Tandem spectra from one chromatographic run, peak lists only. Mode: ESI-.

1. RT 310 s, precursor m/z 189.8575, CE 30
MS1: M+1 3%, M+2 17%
- Large, >50%: 143.8642
- Medium, 10-50%: 61.9871, 161.8750, 189.8575

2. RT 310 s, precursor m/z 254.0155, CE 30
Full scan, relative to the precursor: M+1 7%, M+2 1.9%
- Large, >50%: 61.9871

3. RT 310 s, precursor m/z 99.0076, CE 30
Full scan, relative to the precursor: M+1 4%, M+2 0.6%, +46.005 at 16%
- Large, >50%: 71.0126
- Medium, 10-50%: 99.0075

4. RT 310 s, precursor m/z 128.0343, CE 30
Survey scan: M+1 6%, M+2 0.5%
- Large, >50%: 128.0343
- Small, <10%: 82.0288

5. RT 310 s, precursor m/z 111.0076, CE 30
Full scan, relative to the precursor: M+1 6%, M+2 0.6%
- Large, >50%: 83.0126
- Medium, 10-50%: 55.0176, 111.0076

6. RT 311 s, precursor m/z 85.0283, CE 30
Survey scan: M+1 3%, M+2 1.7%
- Large, >50%: 55.0177
- Medium, 10-50%: 55.0150, 57.0335, 85.0283

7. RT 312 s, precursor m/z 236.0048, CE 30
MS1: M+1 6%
- Large, >50%: 61.9871
- Medium, 10-50%: 142.9977

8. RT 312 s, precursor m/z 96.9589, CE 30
- Large, >50%: 96.9590
- Small, <10%: 79.9562

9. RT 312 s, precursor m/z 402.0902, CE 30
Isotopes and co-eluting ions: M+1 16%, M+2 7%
- Large, >50%: 96.9590, 402.0905
- Medium, 10-50%: 74.9898, 79.9562, 95.9512
- Small, <10%: 160.0794, 259.0132

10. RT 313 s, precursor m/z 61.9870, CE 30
- Large, >50%: 61.9871

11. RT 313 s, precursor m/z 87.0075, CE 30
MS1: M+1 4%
- Large, >50%: 87.0076
- Small, <10%: 59.0126, 72.9617

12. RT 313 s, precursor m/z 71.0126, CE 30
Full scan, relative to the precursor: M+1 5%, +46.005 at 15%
- Large, >50%: 71.0126
- Medium, 10-50%: 53.0020
- Small, <10%: 68.9970

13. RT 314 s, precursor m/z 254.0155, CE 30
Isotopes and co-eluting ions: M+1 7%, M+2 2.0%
- Large, >50%: 61.9871

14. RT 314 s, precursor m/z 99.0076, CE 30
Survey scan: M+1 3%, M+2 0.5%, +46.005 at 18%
- Large, >50%: 71.0126
- Small, <10%: 53.0019, 99.0074

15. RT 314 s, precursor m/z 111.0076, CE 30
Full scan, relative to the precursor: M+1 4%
- Large, >50%: 83.0126
- Medium, 10-50%: 55.0176, 111.0077

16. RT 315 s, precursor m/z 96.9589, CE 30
- Large, >50%: 96.9589
- Small, <10%: 79.9561

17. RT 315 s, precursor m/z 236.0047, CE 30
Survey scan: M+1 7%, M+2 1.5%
- Large, >50%: 61.9871
- Medium, 10-50%: 142.9977

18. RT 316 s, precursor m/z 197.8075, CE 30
- Large, >50%: 162.8383, 197.8075
- Medium, 10-50%: 160.8414
- Small, <10%: 61.9871

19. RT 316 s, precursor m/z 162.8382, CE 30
- Large, >50%: 162.8383
- Small, <10%: 59.0125

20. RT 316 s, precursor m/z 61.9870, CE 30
- Large, >50%: 61.9870

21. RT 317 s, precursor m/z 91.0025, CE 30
- Large, >50%: 51.3978, 76.7961, 87.2766

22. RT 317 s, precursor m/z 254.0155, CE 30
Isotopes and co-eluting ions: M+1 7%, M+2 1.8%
- Large, >50%: 61.9871

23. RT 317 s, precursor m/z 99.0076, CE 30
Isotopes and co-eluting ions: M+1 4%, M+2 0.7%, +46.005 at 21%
- Large, >50%: 71.0126
- Medium, 10-50%: 99.0076
- Small, <10%: 53.0020

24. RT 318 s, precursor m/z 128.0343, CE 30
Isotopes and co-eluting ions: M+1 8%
- Large, >50%: 128.0343
- Small, <10%: 82.0285

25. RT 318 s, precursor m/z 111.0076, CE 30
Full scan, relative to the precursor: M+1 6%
- Large, >50%: 83.0126
- Medium, 10-50%: 55.0176, 111.0076

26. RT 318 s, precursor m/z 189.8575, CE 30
- Large, >50%: 143.8643
- Medium, 10-50%: 61.9871, 161.8750, 189.8576

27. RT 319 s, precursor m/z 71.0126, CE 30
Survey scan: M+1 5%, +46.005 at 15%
- Large, >50%: 71.0126
- Medium, 10-50%: 53.0020
- Small, <10%: 68.9969

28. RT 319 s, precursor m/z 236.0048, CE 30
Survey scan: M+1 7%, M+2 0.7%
- Large, >50%: 61.9871
- Small, <10%: 142.9978

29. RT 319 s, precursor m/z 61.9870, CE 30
- Large, >50%: 61.9870

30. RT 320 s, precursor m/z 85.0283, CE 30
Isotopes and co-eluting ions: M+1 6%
- Large, >50%: 55.0177, 57.0333
- Medium, 10-50%: 53.0253, 85.0284

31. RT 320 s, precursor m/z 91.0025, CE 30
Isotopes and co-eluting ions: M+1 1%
- Large, >50%: 56.4812, 58.8732, 65.8133, 69.1209

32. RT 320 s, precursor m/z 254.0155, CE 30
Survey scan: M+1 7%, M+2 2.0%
- Large, >50%: 61.9871

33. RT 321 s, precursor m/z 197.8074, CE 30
- Large, >50%: 162.8384, 197.8076
- Medium, 10-50%: 160.8414

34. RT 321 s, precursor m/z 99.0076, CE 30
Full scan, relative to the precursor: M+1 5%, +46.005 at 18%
- Large, >50%: 71.0126
- Medium, 10-50%: 99.0075
- Small, <10%: 53.0022

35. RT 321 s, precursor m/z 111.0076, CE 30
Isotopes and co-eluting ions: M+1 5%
- Large, >50%: 83.0126
- Medium, 10-50%: 55.0177, 111.0077

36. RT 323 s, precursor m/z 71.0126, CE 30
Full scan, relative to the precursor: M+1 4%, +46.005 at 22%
- Large, >50%: 71.0126
- Small, <10%: 53.0020, 68.9968

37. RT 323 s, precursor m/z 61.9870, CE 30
- Large, >50%: 61.9870

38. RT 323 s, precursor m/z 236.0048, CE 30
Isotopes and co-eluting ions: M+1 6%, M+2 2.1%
- Large, >50%: 61.9871
- Medium, 10-50%: 142.9977

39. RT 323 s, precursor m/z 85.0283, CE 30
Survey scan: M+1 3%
- Large, >50%: 55.0177, 57.0334
- Medium, 10-50%: 74.0605, 85.0281

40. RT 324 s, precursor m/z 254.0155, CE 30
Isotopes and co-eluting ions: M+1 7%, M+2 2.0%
- Large, >50%: 61.9871

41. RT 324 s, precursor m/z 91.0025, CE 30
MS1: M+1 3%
- Large, >50%: 53.1560, 55.3118, 59.4866, 67.4452, 74.8997

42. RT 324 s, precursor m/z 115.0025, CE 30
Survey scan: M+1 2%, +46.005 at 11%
- Large, >50%: 71.0126
- Small, <10%: 59.0127, 87.0080, 115.0027

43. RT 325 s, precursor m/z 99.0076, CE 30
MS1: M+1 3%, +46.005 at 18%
- Large, >50%: 71.0126
- Medium, 10-50%: 99.0077
- Small, <10%: 53.0020, 68.9971

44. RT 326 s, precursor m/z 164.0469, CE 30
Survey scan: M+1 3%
- Large, >50%: 149.0235
- Medium, 10-50%: 121.0284
- Small, <10%: 164.0471

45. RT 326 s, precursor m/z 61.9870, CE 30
- Large, >50%: 61.9871

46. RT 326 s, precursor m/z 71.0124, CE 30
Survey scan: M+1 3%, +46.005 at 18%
- Large, >50%: 71.0126
- Small, <10%: 53.0020, 68.9968

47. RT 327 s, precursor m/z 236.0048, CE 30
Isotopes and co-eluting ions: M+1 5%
- Large, >50%: 61.9871
- Small, <10%: 142.9978

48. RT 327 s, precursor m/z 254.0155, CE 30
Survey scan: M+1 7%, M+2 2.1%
- Large, >50%: 61.9871

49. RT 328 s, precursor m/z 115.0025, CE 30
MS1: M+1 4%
- Large, >50%: 71.0126
- Medium, 10-50%: 115.0028
- Small, <10%: 90.1251

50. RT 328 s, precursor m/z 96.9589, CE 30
- Large, >50%: 96.9589
- Small, <10%: 79.9561

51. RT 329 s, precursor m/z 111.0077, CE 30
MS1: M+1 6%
- Large, >50%: 83.0126
- Medium, 10-50%: 55.0177, 111.0076

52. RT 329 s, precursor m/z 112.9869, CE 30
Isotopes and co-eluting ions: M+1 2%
- Large, >50%: 68.9944, 72.9919
- Medium, 10-50%: 90.6266

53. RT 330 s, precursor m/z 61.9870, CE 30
- Large, >50%: 61.9870

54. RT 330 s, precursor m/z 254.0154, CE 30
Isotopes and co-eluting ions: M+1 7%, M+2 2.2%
- Large, >50%: 61.9871

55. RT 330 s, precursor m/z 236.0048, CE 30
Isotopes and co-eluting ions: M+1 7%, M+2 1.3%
- Large, >50%: 61.9871
- Medium, 10-50%: 142.9978

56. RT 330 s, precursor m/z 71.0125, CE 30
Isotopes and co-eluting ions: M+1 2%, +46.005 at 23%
- Large, >50%: 71.0126
- Medium, 10-50%: 53.0019
- Small, <10%: 64.0631, 68.9970

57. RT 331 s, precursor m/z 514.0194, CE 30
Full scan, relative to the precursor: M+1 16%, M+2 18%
- Large, >50%: 192.0519, 434.0625
- Medium, 10-50%: 96.9589, 241.0024, 259.0130
- Small, <10%: 274.9900

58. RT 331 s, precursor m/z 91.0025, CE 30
- Large, >50%: 58.8196, 64.0316, 69.3250

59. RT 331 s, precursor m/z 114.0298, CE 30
- Large, >50%: 114.0298
- Medium, 10-50%: 71.0238
- Small, <10%: 59.0238

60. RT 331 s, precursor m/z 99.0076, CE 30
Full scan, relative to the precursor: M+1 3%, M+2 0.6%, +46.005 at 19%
- Large, >50%: 71.0126
- Small, <10%: 53.0020, 99.0076

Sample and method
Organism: Arabidopsis thaliana
MS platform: Thermo Q Exactive HF hybrid Orbitrap
This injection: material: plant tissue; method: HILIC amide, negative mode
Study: Arabidopsis Nit1 knockout metabolomics
Repository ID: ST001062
